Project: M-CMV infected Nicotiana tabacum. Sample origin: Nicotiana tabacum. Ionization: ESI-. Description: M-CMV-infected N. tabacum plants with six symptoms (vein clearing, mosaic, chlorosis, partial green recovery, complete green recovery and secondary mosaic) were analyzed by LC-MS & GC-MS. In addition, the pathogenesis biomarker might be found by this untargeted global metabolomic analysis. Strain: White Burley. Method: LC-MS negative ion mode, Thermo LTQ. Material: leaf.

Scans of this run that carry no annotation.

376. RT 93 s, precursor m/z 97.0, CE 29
mz | Abundance
--- | ---
52.8 | 1.000

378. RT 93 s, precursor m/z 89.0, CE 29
mz | Abundance
--- | ---
88.7 | 1.000
61.0 | 0.001
60.0 | 0.001

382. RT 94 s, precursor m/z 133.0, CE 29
mz | Abundance
--- | ---
132.8 | 1.000
114.8 | 0.010

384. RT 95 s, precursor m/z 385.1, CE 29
mz | Abundance
--- | ---
223.0 | 1.000

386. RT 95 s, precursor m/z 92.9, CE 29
mz | Abundance
--- | ---
92.7 | 1.000
72.7 | 0.010
61.0 | 0.005

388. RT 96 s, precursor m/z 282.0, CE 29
mz | Abundance
--- | ---
149.9 | 1.000
151.0 | 0.066
132.9 | 0.030

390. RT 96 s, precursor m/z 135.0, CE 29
mz | Abundance
--- | ---
133.9 | 1.000
134.9 | 0.060

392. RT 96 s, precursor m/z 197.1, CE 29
mz | Abundance
--- | ---
61.7 | 1.000
153.0 | 0.039
180.8 | 0.031
178.9 | 0.018
152.1 | 0.015
196.9 | 0.014
151.0 | 0.011

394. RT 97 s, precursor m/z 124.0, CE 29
mz | Abundance
--- | ---
61.7 | 1.000
79.8 | 0.451
79.2 | 0.213
123.9 | 0.168
105.0 | 0.081
103.9 | 0.046
92.0 | 0.028
92.9 | 0.026
105.9 | 0.015
59.8 | 0.012

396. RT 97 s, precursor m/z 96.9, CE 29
mz | Abundance
--- | ---
96.7 | 1.000
52.7 | 0.029

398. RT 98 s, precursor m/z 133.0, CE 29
mz | Abundance
--- | ---
132.9 | 1.000
114.9 | 0.013

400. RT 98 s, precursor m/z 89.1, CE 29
mz | Abundance
--- | ---
88.7 | 1.000
70.9 | 0.001
75.9 | 0.001

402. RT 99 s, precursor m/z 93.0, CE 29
mz | Abundance
--- | ---
92.8 | 1.000
60.9 | 0.002
59.9 | 0.001

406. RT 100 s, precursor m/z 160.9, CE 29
mz | Abundance
--- | ---
116.8 | 1.000
132.9 | 0.096
130.9 | 0.092
100.9 | 0.082
160.9 | 0.057
142.8 | 0.055
88.7 | 0.044
112.9 | 0.041
96.8 | 0.036
72.7 | 0.027
98.7 | 0.026
132.2 | 0.021
84.9 | 0.017
58.7 | 0.015

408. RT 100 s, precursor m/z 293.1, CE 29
mz | Abundance
--- | ---
130.8 | 1.000
172.9 | 0.078
131.8 | 0.074
112.8 | 0.063
100.9 | 0.047
118.9 | 0.043
88.6 | 0.038
249.0 | 0.031
180.1 | 0.028
142.8 | 0.025
185.0 | 0.020
179.0 | 0.016
203.1 | 0.015
128.7 | 0.014

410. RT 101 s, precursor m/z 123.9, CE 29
mz | Abundance
--- | ---
61.7 | 1.000
79.6 | 0.763
124.0 | 0.194
104.9 | 0.097
104.0 | 0.049
105.9 | 0.035
91.7 | 0.023
77.2 | 0.013
58.6 | 0.012
77.9 | 0.011

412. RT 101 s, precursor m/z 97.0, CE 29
mz | Abundance
--- | ---
96.7 | 1.000
52.7 | 0.030

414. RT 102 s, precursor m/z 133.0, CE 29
mz | Abundance
--- | ---
132.9 | 1.000
114.7 | 0.019

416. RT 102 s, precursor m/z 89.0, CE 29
mz | Abundance
--- | ---
88.7 | 1.000
76.9 | 0.001

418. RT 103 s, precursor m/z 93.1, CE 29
mz | Abundance
--- | ---
92.7 | 1.000
90.1 | 0.003

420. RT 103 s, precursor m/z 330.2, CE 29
mz | Abundance
--- | ---
312.2 | 1.000
313.1 | 0.112
300.2 | 0.014
149.9 | 0.012

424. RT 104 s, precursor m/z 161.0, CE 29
mz | Abundance
--- | ---
116.8 | 1.000
130.8 | 0.084
132.9 | 0.069
161.0 | 0.057
100.9 | 0.054
112.8 | 0.044
96.8 | 0.028
88.6 | 0.024
142.8 | 0.023
130.0 | 0.019
72.8 | 0.018
98.9 | 0.017
128.9 | 0.016
114.9 | 0.016

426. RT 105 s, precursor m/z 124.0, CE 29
mz | Abundance
--- | ---
61.6 | 1.000
79.6 | 0.757
123.8 | 0.231
104.8 | 0.095
103.8 | 0.069
91.8 | 0.036
92.8 | 0.028
105.9 | 0.022
59.8 | 0.012

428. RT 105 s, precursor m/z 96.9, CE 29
mz | Abundance
--- | ---
96.7 | 1.000
52.7 | 0.034

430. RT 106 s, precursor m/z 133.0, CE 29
mz | Abundance
--- | ---
132.9 | 1.000
114.8 | 0.018

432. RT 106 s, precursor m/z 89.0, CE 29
mz | Abundance
--- | ---
88.7 | 1.000
87.8 | 0.098

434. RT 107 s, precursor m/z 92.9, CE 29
mz | Abundance
--- | ---
92.7 | 1.000
58.9 | 0.006
72.9 | 0.005

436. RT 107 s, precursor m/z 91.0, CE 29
mz | Abundance
--- | ---
90.7 | 1.000
89.1 | 0.019
72.9 | 0.001

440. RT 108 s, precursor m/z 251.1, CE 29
mz | Abundance
--- | ---
160.9 | 1.000
100.9 | 0.097
112.8 | 0.052
158.9 | 0.049
143.0 | 0.028
98.9 | 0.015
96.8 | 0.015

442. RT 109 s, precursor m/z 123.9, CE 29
mz | Abundance
--- | ---
61.8 | 1.000
79.6 | 0.764
123.9 | 0.204
104.8 | 0.080
103.9 | 0.044
105.8 | 0.024
92.9 | 0.018
91.9 | 0.018
90.7 | 0.014

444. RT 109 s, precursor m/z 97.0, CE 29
mz | Abundance
--- | ---
96.7 | 1.000
52.7 | 0.026

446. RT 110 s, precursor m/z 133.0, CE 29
mz | Abundance
--- | ---
132.9 | 1.000
114.9 | 0.019

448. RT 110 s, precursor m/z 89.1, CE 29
mz | Abundance
--- | ---
88.8 | 1.000
70.9 | 0.001

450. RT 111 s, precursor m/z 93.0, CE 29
mz | Abundance
--- | ---
92.8 | 1.000
72.9 | 0.007
62.0 | 0.005
60.9 | 0.005
59.9 | 0.002

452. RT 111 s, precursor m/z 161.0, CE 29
mz | Abundance
--- | ---
116.6 | 1.000
160.8 | 0.257
130.9 | 0.125
100.8 | 0.109
132.7 | 0.086
112.8 | 0.079
74.8 | 0.057
142.9 | 0.057
72.9 | 0.043
88.8 | 0.029
96.8 | 0.028
129.9 | 0.027
115.0 | 0.026
58.8 | 0.022

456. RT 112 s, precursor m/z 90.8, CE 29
mz | Abundance
--- | ---
90.7 | 1.000
88.9 | 0.011
75.9 | 0.004
76.9 | 0.004
58.9 | 0.001
72.9 | 0.001

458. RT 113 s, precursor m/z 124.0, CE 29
mz | Abundance
--- | ---
61.7 | 1.000
79.5 | 0.758
123.7 | 0.251
104.9 | 0.113
103.8 | 0.050
92.9 | 0.029
91.8 | 0.028
105.9 | 0.015

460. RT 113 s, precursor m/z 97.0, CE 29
mz | Abundance
--- | ---
96.7 | 1.000
52.8 | 0.022

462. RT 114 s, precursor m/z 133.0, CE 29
mz | Abundance
--- | ---
132.8 | 1.000
114.8 | 0.024
101.0 | 0.004
86.9 | 0.002
87.9 | 0.002
101.9 | 0.001
113.8 | 0.001
104.9 | 0.001
103.9 | 0.001
84.9 | 0.001

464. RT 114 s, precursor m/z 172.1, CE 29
mz | Abundance
--- | ---
153.9 | 1.000
172.1 | 0.901
153.0 | 0.366
72.8 | 0.029
71.9 | 0.012
152.2 | 0.011

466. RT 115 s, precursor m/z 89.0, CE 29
mz | Abundance
--- | ---
88.7 | 1.000
70.9 | 0.001
76.1 | 0.001
58.9 | 0.001

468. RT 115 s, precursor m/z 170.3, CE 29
mz | Abundance
--- | ---
152.9 | 1.000
151.9 | 0.527
170.1 | 0.288
153.9 | 0.068
71.7 | 0.045

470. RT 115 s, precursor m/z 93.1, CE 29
mz | Abundance
--- | ---
92.8 | 1.000
91.7 | 0.081

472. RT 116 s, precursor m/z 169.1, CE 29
mz | Abundance
--- | ---
152.0 | 1.000
153.0 | 0.550
169.1 | 0.211
151.1 | 0.113
71.9 | 0.048
124.9 | 0.037
140.9 | 0.029
123.8 | 0.023
139.8 | 0.013
147.8 | 0.011

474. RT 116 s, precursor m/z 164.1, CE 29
mz | Abundance
--- | ---
146.9 | 1.000
164.0 | 0.860
148.0 | 0.027
71.8 | 0.026

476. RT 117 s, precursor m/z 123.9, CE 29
mz | Abundance
--- | ---
61.6 | 1.000
79.7 | 0.784
123.9 | 0.263
104.9 | 0.090
92.8 | 0.029
105.9 | 0.024
103.8 | 0.023
91.7 | 0.016
78.3 | 0.012

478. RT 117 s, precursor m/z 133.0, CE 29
mz | Abundance
--- | ---
132.8 | 1.000
114.8 | 0.024
89.0 | 0.004
100.9 | 0.002
102.0 | 0.002
87.1 | 0.002
103.9 | 0.001
88.1 | 0.001
114.0 | 0.001
102.9 | 0.001
99.9 | 0.001
72.9 | 0.001

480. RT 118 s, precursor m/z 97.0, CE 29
mz | Abundance
--- | ---
96.7 | 1.000
52.7 | 0.025

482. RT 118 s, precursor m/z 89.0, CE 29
mz | Abundance
--- | ---
88.8 | 1.000
75.9 | 0.001
82.0 | 0.001

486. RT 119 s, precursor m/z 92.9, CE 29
mz | Abundance
--- | ---
92.8 | 1.000
71.9 | 0.001
91.0 | 0.001

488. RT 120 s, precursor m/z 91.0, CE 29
mz | Abundance
--- | ---
90.7 | 1.000
89.2 | 0.018

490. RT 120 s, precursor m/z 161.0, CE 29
mz | Abundance
--- | ---
116.6 | 1.000
130.9 | 0.231
160.8 | 0.175
133.0 | 0.165
100.8 | 0.108
112.9 | 0.087
142.9 | 0.070
72.9 | 0.069
96.8 | 0.064
88.9 | 0.058
84.8 | 0.037
132.1 | 0.036
128.9 | 0.031
115.0 | 0.031

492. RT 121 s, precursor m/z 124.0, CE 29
mz | Abundance
--- | ---
61.7 | 1.000
79.6 | 0.703
123.9 | 0.255
104.8 | 0.091
103.9 | 0.061
105.8 | 0.019
59.8 | 0.017
91.8 | 0.015
92.9 | 0.012

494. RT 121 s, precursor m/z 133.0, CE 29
mz | Abundance
--- | ---
132.8 | 1.000
114.9 | 0.019
100.9 | 0.004
88.9 | 0.004
104.9 | 0.001
104.0 | 0.001
117.1 | 0.001
84.9 | 0.001
115.9 | 0.001

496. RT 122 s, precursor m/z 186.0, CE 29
mz | Abundance
--- | ---
124.8 | 1.000
166.9 | 0.119
186.1 | 0.110
167.9 | 0.071
124.1 | 0.068
140.8 | 0.054
126.0 | 0.051
146.9 | 0.050
147.9 | 0.044
169.0 | 0.037
165.9 | 0.033
93.0 | 0.022
90.8 | 0.018
141.8 | 0.018

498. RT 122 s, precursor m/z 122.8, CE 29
mz | Abundance
--- | ---
122.8 | 1.000
77.9 | 0.097
105.0 | 0.089
58.8 | 0.052
103.9 | 0.048
59.9 | 0.040

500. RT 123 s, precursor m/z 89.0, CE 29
mz | Abundance
--- | ---
88.8 | 1.000
58.9 | 0.001
76.0 | 0.001

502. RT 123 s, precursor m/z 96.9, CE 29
mz | Abundance
--- | ---
96.8 | 1.000
52.7 | 0.027
78.9 | 0.001

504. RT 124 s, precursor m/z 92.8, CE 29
mz | Abundance
--- | ---
92.7 | 1.000
77.9 | 0.001

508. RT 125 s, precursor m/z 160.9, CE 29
mz | Abundance
--- | ---
116.9 | 1.000
130.8 | 0.169
161.1 | 0.146
132.8 | 0.139
72.8 | 0.083
112.9 | 0.071
100.8 | 0.070
143.0 | 0.056
96.8 | 0.042
58.7 | 0.035
88.7 | 0.031
86.7 | 0.029
129.8 | 0.029
115.0 | 0.027

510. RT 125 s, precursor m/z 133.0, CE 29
mz | Abundance
--- | ---
132.8 | 1.000
114.7 | 0.022
88.9 | 0.005
86.9 | 0.003
87.9 | 0.002
101.0 | 0.002
103.9 | 0.001
102.9 | 0.001
84.0 | 0.001
105.0 | 0.001

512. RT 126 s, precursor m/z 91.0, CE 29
mz | Abundance
--- | ---
90.7 | 1.000
89.1 | 0.018

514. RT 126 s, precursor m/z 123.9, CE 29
mz | Abundance
--- | ---
61.7 | 1.000
79.7 | 0.682
123.9 | 0.156
79.0 | 0.131
104.8 | 0.120
105.9 | 0.046
103.8 | 0.035
91.9 | 0.025
91.0 | 0.025
59.8 | 0.020

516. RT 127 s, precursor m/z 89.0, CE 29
mz | Abundance
--- | ---
88.8 | 1.000
87.9 | 0.119

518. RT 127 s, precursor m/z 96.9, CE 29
mz | Abundance
--- | ---
96.8 | 1.000
52.7 | 0.039

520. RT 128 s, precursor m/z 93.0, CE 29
mz | Abundance
--- | ---
92.8 | 1.000
73.9 | 0.005
71.0 | 0.001

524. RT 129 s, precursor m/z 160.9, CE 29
mz | Abundance
--- | ---
116.8 | 1.000
130.7 | 0.203
161.0 | 0.115
132.7 | 0.114
100.9 | 0.075
112.9 | 0.073
72.7 | 0.069
143.0 | 0.060
96.8 | 0.052
88.8 | 0.033
128.9 | 0.025
84.9 | 0.025
114.8 | 0.025
86.9 | 0.024

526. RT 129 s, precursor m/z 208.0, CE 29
mz | Abundance
--- | ---
164.0 | 1.000
119.9 | 0.188
120.9 | 0.092
146.0 | 0.072
189.9 | 0.064
118.9 | 0.038
145.0 | 0.038
189.0 | 0.030
163.1 | 0.027
208.1 | 0.024
191.0 | 0.017
176.9 | 0.015
165.1 | 0.014
147.1 | 0.012

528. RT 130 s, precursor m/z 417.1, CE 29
mz | Abundance
--- | ---
208.0 | 1.000

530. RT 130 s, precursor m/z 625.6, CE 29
mz | Abundance
--- | ---
415.4 | 1.000
414.3 | 0.321
416.3 | 0.195
606.4 | 0.045
581.9 | 0.036
580.3 | 0.021
594.3 | 0.019
409.1 | 0.019
608.1 | 0.017
413.2 | 0.013
271.7 | 0.012
537.7 | 0.010

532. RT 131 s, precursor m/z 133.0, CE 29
mz | Abundance
--- | ---
132.9 | 1.000
114.9 | 0.042

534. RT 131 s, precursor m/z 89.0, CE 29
mz | Abundance
--- | ---
88.8 | 1.000
74.8 | 0.010
71.0 | 0.001

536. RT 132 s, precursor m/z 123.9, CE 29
mz | Abundance
--- | ---
61.7 | 1.000
79.7 | 0.663
123.9 | 0.297
79.0 | 0.147
104.9 | 0.108
103.8 | 0.062
92.9 | 0.025
91.9 | 0.023
59.6 | 0.015

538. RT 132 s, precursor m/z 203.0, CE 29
mz | Abundance
--- | ---
158.9 | 1.000
115.9 | 0.279
141.8 | 0.118
160.0 | 0.102
185.9 | 0.100
172.9 | 0.024
116.8 | 0.019
142.9 | 0.012
157.0 | 0.012
185.0 | 0.012
203.1 | 0.011

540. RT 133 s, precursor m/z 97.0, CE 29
mz | Abundance
--- | ---
96.7 | 1.000
52.7 | 0.035

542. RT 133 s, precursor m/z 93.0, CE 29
mz | Abundance
--- | ---
92.8 | 1.000
73.8 | 0.015

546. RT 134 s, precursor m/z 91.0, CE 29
mz | Abundance
--- | ---
90.7 | 1.000
88.9 | 0.006
79.0 | 0.001

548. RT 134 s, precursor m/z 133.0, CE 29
mz | Abundance
--- | ---
133.0 | 1.000
114.8 | 0.018
114.0 | 0.005

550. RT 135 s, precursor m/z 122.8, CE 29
mz | Abundance
--- | ---
122.8 | 1.000
77.9 | 0.152
103.7 | 0.101
59.7 | 0.063
104.9 | 0.055
58.8 | 0.045
90.9 | 0.024
92.9 | 0.019
106.0 | 0.015
120.0 | 0.006

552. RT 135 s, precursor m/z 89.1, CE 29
mz | Abundance
--- | ---
88.7 | 1.000

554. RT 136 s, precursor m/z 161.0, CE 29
mz | Abundance
--- | ---
116.9 | 1.000
130.9 | 0.310
160.9 | 0.171
132.9 | 0.157
100.8 | 0.105
72.8 | 0.102
112.8 | 0.096
88.7 | 0.096
142.9 | 0.081
116.3 | 0.074
96.9 | 0.072
84.8 | 0.052
58.7 | 0.050
129.9 | 0.045

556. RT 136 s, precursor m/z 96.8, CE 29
mz | Abundance
--- | ---
96.7 | 1.000
52.7 | 0.026

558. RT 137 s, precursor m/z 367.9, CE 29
mz | Abundance
--- | ---
179.0 | 1.000
350.1 | 0.790
250.7 | 0.077
161.0 | 0.066
118.8 | 0.027
130.9 | 0.014
253.1 | 0.013
249.7 | 0.012
142.9 | 0.012

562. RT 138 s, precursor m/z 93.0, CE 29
mz | Abundance
--- | ---
92.9 | 1.000
73.9 | 0.011

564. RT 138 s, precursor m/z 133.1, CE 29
mz | Abundance
--- | ---
132.9 | 1.000
114.9 | 0.033

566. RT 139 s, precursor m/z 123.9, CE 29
mz | Abundance
--- | ---
61.8 | 1.000
79.8 | 0.641
123.8 | 0.333
79.1 | 0.216
104.8 | 0.122
103.9 | 0.044
91.8 | 0.033
59.8 | 0.029
94.9 | 0.025
105.8 | 0.023
92.7 | 0.023

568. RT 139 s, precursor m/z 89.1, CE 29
mz | Abundance
--- | ---
88.8 | 1.000
70.9 | 0.001

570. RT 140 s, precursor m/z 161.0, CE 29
mz | Abundance
--- | ---
116.8 | 1.000
130.8 | 0.207
132.7 | 0.175
161.0 | 0.160
112.8 | 0.082
72.8 | 0.075
88.7 | 0.074
96.8 | 0.063
100.9 | 0.062
143.0 | 0.060
114.9 | 0.048
58.8 | 0.043
84.9 | 0.034
86.7 | 0.032

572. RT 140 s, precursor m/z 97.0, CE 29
mz | Abundance
--- | ---
96.7 | 1.000
52.7 | 0.029

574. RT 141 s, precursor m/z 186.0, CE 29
mz | Abundance
--- | ---
167.0 | 1.000
124.9 | 0.668
168.0 | 0.621
123.9 | 0.478
140.8 | 0.464
148.0 | 0.446
146.9 | 0.397
91.9 | 0.242
165.9 | 0.235
122.8 | 0.233
115.8 | 0.211
92.9 | 0.169
121.7 | 0.141
145.9 | 0.136

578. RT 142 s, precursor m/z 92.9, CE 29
mz | Abundance
--- | ---
92.7 | 1.000
91.7 | 0.137
